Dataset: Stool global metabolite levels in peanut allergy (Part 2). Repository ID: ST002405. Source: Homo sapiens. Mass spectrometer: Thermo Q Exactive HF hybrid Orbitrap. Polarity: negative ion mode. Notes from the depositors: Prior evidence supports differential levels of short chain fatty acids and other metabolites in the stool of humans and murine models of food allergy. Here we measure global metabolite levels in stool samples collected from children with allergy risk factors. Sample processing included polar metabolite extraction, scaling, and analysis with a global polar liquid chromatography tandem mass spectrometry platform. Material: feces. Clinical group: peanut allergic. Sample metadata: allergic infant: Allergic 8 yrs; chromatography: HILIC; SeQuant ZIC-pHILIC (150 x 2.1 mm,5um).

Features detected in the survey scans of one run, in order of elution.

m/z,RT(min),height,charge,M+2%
147.0606,12.47,1.6e6,1,-
117.0409,12.47,1.4e6,1,-
88.0394,12.55,1.4e6,-,-
122.0238,12.57,1.5e6,-,-
177.0398,12.57,8.5e5,1,-
166.0139,12.59,5.3e5,1,-
145.0135,12.72,1.5e6,1,-
275.1250,12.72,5.0e5,1,-
232.0284,12.76,4.0e6,1,2
116.0167,12.76,5.6e5,-,-
103.0026,12.95,6.8e6,1,-
389.1244,12.95,6.0e5,1,2
194.0579,12.95,3.0e5,2,-
148.9907,13.00,3.7e5,1,2
87.0441,13.00,3.2e5,-,-
193.0349,13.11,6.8e5,-,-
115.0027,13.17,7.1e5,1,-
133.0133,13.20,1.6e7,1,1
179.0556,13.47,6.1e5,1,-
152.9855,13.58,8.1e6,1,4
317.1466,13.75,3.1e5,1,-
154.0138,14.48,6.8e5,1,-
96.9686,14.65,3.3e5,-,-
88.9870,14.81,1.3e6,-,-
221.0300,14.94,4.9e5,1,-
194.9270,14.96,1.3e6,-,-
138.9698,14.96,9.7e5,-,-
96.9590,14.98,8.5e6,-,-
118.9411,14.98,4.7e5,-,-
191.0192,15.02,7.0e6,1,1
173.0085,15.07,6.6e5,1,-
175.0242,15.33,1.9e7,1,1
157.0134,15.33,1.1e6,1,-
147.0292,15.33,2.9e5,-,-
131.0816,17.61,7.7e5,1,-
145.0973,19.31,9.4e6,1,-
146.9651,19.31,7.6e5,-,-
173.1038,20.35,5.9e5,1,-
183.1121,20.41,3.0e5,-,-
93.0335,23.91,3.8e5,-,-
